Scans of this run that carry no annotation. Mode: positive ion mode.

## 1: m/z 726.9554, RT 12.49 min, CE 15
strong (>30%): 724.7394 723.2613 721.2433 718.9413 705.9330 679.6733 673.4270 657.4008 606.8899 599.0335 598.7122 567.0615 546.1132 539.4935 525.3034 523.3091 398.9904 344.2222

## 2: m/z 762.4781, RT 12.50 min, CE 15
strong (>30%): 762.4686 754.2348 745.2343 736.1201 731.8593 705.9184 695.0015 686.2585 678.8749 635.9043 625.3799 616.0665 591.3771 560.7377 548.3371 469.1239 461.9524 66.0041

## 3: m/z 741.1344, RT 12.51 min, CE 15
strong (>30%): 735.4121 729.7683 727.2896 714.6646 707.0250 652.6611 630.3734 621.9675 601.3676 598.0745 591.8522 586.9659 583.1584 519.8291 438.2760 419.2372 408.2509 384.2249

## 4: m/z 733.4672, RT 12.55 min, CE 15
strong (>30%): 728.9699 727.4509 725.7815 721.1786 720.8354 717.0174 716.6663 713.1262 706.9390 695.6142 678.9119 661.8294 490.9444 459.2758 456.7836 357.1122 345.9834 50.0022

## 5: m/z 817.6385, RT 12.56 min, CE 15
strong (>30%): 804.4828 787.7055 780.4057 764.3476 760.4244 756.1519 716.6061 652.8629 644.3646 642.9841 620.4407 617.1315 563.9378 562.0247 556.4885 474.8195 332.2233 184.0755

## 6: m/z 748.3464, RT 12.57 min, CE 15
strong (>30%): 742.0518 737.8175 730.7623 730.4504 713.7681 679.2214 678.6885 662.2496 660.1999 650.4160 613.4006 543.7681 541.3311 508.9887 403.8214 343.2072 227.1239 68.0284

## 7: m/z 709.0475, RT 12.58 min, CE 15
strong (>30%): 686.2808 670.4348 648.3775 636.0742 629.8616 626.5504 621.3798 556.2876 543.3461 537.9928 524.7559 490.2868 439.0267 327.4023 286.9558 185.1200 177.1138 57.0697

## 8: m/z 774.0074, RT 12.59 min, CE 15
strong (>30%): 772.2457 765.0648 758.4559 746.9711 733.4619 716.3973 679.9435 636.9928 635.3919 630.1362 607.3751 596.0925 591.4669 570.7641 560.3792 545.2885 201.8179
medium (5-30%): 206.9877

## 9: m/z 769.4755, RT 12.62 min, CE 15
strong (>30%): 762.0779 757.9606 757.7201 752.9569 741.6529 738.9531 733.2607 727.2763 708.8418 700.6504 665.8824 627.0085 617.0164 610.5665 555.8447 539.6447 431.2574 328.9102

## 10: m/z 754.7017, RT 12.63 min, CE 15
strong (>30%): 746.7112 737.5766 736.2938 732.9608 730.0743 726.2115 712.7595 712.4626 707.6941 697.6476 665.4291 636.6447 609.8815 575.3667 551.9121 541.8218 519.5262 447.6642

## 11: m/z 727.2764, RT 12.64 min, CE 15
strong (>30%): 725.6378 719.9504 718.2647 705.4359 689.0908 681.4257 651.5690 632.4543 631.0792 628.3812 620.3869 600.7917 539.9880 528.7200 514.2468 463.4256 431.7497 140.9296

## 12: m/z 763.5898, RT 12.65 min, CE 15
strong (>30%): 754.8110 753.4752 752.4734 739.9182 693.6827 687.4310 666.2701 662.1668 634.5417 634.3919 622.5696 543.6731 529.8365 525.5688 444.6819 442.7716 428.2634 392.9022

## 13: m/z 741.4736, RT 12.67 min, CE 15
strong (>30%): 738.4366 737.9094 728.6152 724.7612 718.0535 681.8251 681.2850 640.7415 632.0662 622.1735 572.3813 534.7805 492.3611 452.7719 426.0368 376.8860 253.1510 121.0584

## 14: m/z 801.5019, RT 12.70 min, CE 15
strong (>30%): 784.1589 764.0433 751.2501 744.4631 743.4656 703.1163 682.0123 680.4226 661.9285 650.9257 624.3798 619.4692 566.1823 560.2241 460.2992 455.3248 401.2465 106.9502

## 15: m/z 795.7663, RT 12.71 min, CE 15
strong (>30%): 782.1341 773.0040 758.2122 750.9969 738.4702 701.4714 673.3889 666.4500 645.4182 614.3815 597.8654 593.6750 574.6134 488.9698 479.9653 435.0071 411.9186 68.0732

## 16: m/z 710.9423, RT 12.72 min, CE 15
strong (>30%): 695.4399 681.9020 673.4089 656.0802 617.1323 604.1099 598.6300 555.8566 544.3448 542.3299 525.0827 516.0621 497.3127 429.9452 424.9390 424.2814 391.2362 374.2259

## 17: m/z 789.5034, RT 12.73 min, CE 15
strong (>30%): 764.0139 762.9588 756.9804 742.2641 715.6075 630.1296 629.3942 621.3860 577.3575 555.3587 525.3334 522.2931 519.2974 514.9028 504.8855 470.1235 286.7682 184.0750

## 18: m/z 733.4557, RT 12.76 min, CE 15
strong (>30%): 727.0510 723.0564 711.6639 706.3935 698.4266 693.7620 681.7371 672.4108 653.6073 645.8954 631.1707 599.8713 591.3608 540.4537 501.1133 463.2628 425.9376 200.9130

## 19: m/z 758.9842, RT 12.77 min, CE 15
strong (>30%): 753.9048 753.5732 752.6414 735.6511 732.9116 729.9476 707.6262 671.5797 640.1453 594.6091 555.8447 496.3066 482.2790 473.3211 458.3261 435.2718 387.2340 184.0747

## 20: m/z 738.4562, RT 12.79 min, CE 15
strong (>30%): 731.3982 691.6028 689.4416 679.4297 675.4218 672.4365 672.0624 671.2582 644.0195 562.5520 549.6828 534.6568 505.2901 454.2542 454.0798 374.3717 355.0143 328.7099

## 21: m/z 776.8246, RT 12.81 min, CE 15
strong (>30%): 771.4818 768.3696 767.6187 760.0320 759.3690 754.4688 751.7972 741.2484 713.0370 687.9301 687.8422 686.5593 679.4311 666.7247 610.5639 482.8007 316.9149 184.0729

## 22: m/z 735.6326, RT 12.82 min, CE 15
strong (>30%): 731.0491 728.2955 725.4575 723.9461 719.4501 715.8716 714.7827 701.0511 696.2413 695.4271 658.6545 648.4400 640.7343 633.3848 519.7189 447.2564 435.8592 57.0219

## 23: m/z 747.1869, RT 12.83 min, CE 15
strong (>30%): 738.1285 737.7952 734.9616 730.6535 726.9644 668.9132 596.5732 586.0365 582.6132 573.8735 562.3519 552.3275 519.9633 486.5346 449.9408 448.7688 445.2821 188.0985

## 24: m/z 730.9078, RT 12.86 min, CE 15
strong (>30%): 724.4495 712.4509 677.4328 603.3790 598.6317 597.3788 570.7700 564.6285 542.6746 519.5698 475.3003 464.7664 450.2703 408.2589 401.2455 396.8433 373.7188 208.1390

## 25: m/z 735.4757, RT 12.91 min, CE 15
strong (>30%): 723.7690 721.4583 711.8507 701.9399 681.0098 671.4174 666.7465 656.8478 637.1978 606.8761 592.3724 531.5629 405.9263 335.7090 215.1501 213.1115 125.0577 89.0614

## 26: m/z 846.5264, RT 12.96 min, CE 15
strong (>30%): 846.5214 787.4495 786.4503 702.9229 674.9492
medium (5-30%): 820.5137 817.0623 811.7139 767.8773 731.7926 730.6934 662.4531 567.6911 460.4190 442.7686 423.2594 343.0416 286.0248

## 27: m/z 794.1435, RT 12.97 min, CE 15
strong (>30%): 785.1625 784.3301 771.6194 769.6860 763.7270 754.9592 735.4248 639.7956 617.8818 583.0195 537.8398 534.6661 494.2986 490.9721 489.1294 418.9077 413.8725 374.2319

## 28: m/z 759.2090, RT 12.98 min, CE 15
strong (>30%): 752.8908 751.3372 748.9244 747.2104 732.5800 712.4316 708.5857 701.9194 698.9379 642.0696 635.3917 617.3535 550.8379 426.1087 202.1219 184.0748
medium (5-30%): 713.7044 517.8912

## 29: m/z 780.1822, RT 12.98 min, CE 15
strong (>30%): 184.0734
medium (5-30%): 778.4900 724.2339 702.3519 694.4439 687.5903 687.1719 670.0079 612.4182 609.8654 605.6439 592.0275 579.3353 490.2969 383.9507 185.0764 125.0006 86.0946

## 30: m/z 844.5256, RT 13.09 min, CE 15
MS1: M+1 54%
strong (>30%): 844.5293 785.4484
medium (5-30%): 821.7867 820.5197 806.4396 798.8946 798.3368 787.4483 786.4585 775.4988 661.4652 661.4498 609.0729 526.5065 306.2179
weak (<5%): 787.6684 673.5459 349.2987

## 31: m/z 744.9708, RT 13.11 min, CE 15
strong (>30%): 744.9780 738.6951 735.7696 732.4803 729.1124 719.1965 716.9421 711.0844 699.1677 662.6608 643.6003 604.7439 576.8582 521.1495 507.9820 489.3105 215.1474
medium (5-30%): 737.1183

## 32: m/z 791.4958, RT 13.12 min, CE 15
strong (>30%): 782.1426 777.4917 776.1829 774.1663 749.5667 720.7625 691.8799 676.6059 666.8829 666.4143 653.9742 557.7924 545.3218 538.3403 525.3430 520.0736 502.9968 435.2746

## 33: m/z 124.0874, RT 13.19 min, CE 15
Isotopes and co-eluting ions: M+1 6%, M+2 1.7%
strong (>30%): 124.0861
medium (5-30%): 124.0907 107.0618 83.0619

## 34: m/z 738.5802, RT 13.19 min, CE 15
strong (>30%): 729.1119 721.4489 718.1909 714.3920 683.4221 666.4311 649.5327 624.2305 597.5153 584.5933 558.9743 554.8522 517.3095 512.4714 508.8967 468.0293 436.8681 430.8593

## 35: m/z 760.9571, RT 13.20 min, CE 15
strong (>30%): 741.4804 727.0659 697.9958 680.9076 669.3969 643.5111 627.3798 619.3640 610.9801 603.1761 602.8887 584.3423 571.3526 558.3468 548.3439 531.0696 511.3073 184.0751

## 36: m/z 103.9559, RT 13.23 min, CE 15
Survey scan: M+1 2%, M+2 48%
strong (>30%): 82.5427 73.9930 62.9558 54.9695

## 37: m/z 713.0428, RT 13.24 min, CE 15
strong (>30%): 708.3490 705.0243 699.2292 695.3203 693.9897 691.3135 682.5602 682.5052 671.6959 663.0435 656.7952 641.2120 636.9563 593.2123 571.6745 546.0003 469.2726 460.4734

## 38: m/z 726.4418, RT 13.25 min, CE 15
strong (>30%): 720.8091 720.2720 719.8431 717.3173 717.0677 716.6653 715.5662 704.1193 703.9924 703.8486 703.4324 660.9214 605.5113 594.2246 570.4503 529.8902 449.0267 382.2348

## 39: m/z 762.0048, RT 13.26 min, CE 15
strong (>30%): 758.3581 757.1007 754.8644 754.7632 754.6310 751.3467 747.2350 745.7179 742.4688 741.8437 736.3252 730.3344 722.1846 706.5280 696.9233 656.3476 625.5011 623.5032

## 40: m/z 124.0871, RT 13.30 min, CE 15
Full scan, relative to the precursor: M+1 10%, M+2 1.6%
strong (>30%): 124.0860 65.6600

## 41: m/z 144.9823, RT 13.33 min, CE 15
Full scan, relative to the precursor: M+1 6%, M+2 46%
strong (>30%): 103.9573
medium (5-30%): 134.8425 132.0675 121.9634 120.0800 119.0594 107.0584 106.0568 105.9577 105.9527 93.0444 62.9299

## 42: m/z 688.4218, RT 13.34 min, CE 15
strong (>30%): 684.7322 681.6666 680.0777 677.4168 676.9016 675.5852 672.0624 668.7590 659.0660 652.5124 651.0693 583.1548 580.1738
medium (5-30%): 674.9281 674.0283 647.8815 549.3402 425.7253

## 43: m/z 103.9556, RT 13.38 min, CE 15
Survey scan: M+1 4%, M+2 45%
strong (>30%): 90.7055 90.4237 89.8582 83.8055 50.1663

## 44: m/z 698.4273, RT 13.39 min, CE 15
strong (>30%): 694.7652 694.5595 694.1597 692.8728 691.3461 691.3293 691.2228 689.7751 689.6911 688.4313 688.0128 687.5550 665.1960 636.3949 570.5569 567.7914 507.3243 122.9242

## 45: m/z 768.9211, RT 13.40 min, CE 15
strong (>30%): 767.2861 766.0873 761.4560 760.4719 758.4421 757.3743 756.3397 749.8669 743.0582 736.5645 728.4808 690.2620 676.2844 646.4894 645.4800 573.6862 226.9495 90.9776

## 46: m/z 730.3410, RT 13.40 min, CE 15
strong (>30%): 728.0585 725.8844 725.5438 724.4535 723.1747 719.0029 717.4445 716.3210 712.1601 710.7276 708.6147 704.2994 703.4479 692.2957 685.8723 657.0197 501.0106 299.1772

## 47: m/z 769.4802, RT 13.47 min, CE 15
strong (>30%): 769.4744 767.8704 766.3671 764.1408 761.7714 761.4706 744.8939 738.7096 702.8530 692.4214 681.0691 651.4037 644.3755 604.3621 583.8164 571.7781 406.2534 184.0745

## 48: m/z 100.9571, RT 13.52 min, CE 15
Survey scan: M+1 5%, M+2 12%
strong (>30%): 97.5598 89.7702 89.2028 54.4200 53.2930 53.2127 52.5602

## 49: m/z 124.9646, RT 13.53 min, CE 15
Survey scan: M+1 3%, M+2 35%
strong (>30%): 84.9603 73.8455

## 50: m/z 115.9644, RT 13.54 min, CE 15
strong (>30%): 92.5843 80.4436 62.3286
medium (5-30%): 82.6177 78.2875

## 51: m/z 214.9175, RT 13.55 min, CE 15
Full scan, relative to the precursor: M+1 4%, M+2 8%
strong (>30%): 157.0743 152.9088 149.0872 135.9263 132.9535 132.9018 131.9299 118.9188 108.9258 102.8649 95.9546
medium (5-30%): 157.0625

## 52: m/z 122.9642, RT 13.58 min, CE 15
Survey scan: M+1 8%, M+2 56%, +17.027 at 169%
strong (>30%): 69.3248
medium (5-30%): 108.6502
weak (<5%): 69.3586

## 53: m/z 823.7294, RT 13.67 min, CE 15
strong (>30%): 782.8990 704.9167 700.5117 698.6946 676.8423 674.6937 665.8954 661.0391 660.5765 659.5637 562.5861 562.0452 561.5840 515.7112 449.7753 154.0459 110.0712
medium (5-30%): 266.1136

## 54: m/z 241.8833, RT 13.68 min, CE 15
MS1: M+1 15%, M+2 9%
strong (>30%): 217.8417 213.8906 204.8310 204.8250 201.9603 194.8818 187.9029 185.9119 184.8907 158.8942 155.8610 146.9219 144.0171 140.8864 132.9699 130.0047 118.9193 111.8693

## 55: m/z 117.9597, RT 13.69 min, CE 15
strong (>30%): 96.1907

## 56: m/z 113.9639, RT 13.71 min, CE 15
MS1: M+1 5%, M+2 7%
strong (>30%): 107.8753 104.9523 81.9410 66.9849 55.9534

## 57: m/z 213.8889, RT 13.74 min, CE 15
strong (>30%): 209.8767 174.1021 160.9356 155.8595 153.0605 137.0038 134.9438 132.0741 131.9303 123.9545 118.9381 116.9331 96.9625 96.9587 90.9020
medium (5-30%): 133.9314 126.9695 85.9458

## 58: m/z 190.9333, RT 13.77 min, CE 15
strong (>30%): 179.2292 177.9706 172.9277 164.8225 135.9111 134.9031 134.8921 132.9007 122.9012 116.0502 113.9499 113.0884 97.1027 88.9680 85.0877 55.0630
medium (5-30%): 127.9719 113.9653

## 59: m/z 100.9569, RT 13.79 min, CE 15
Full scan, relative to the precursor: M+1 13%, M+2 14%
strong (>30%): 92.0447 91.7096

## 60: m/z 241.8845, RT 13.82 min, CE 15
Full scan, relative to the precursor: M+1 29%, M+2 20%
strong (>30%): 220.8320 215.8250 203.9186 203.8332 199.8769 188.1055 182.8669 175.8919 172.8621 162.9144 161.9839 160.9412 151.9212 147.0925 146.0225 144.9070 114.9558 111.9594

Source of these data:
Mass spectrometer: Waters SYNAPT G2-S
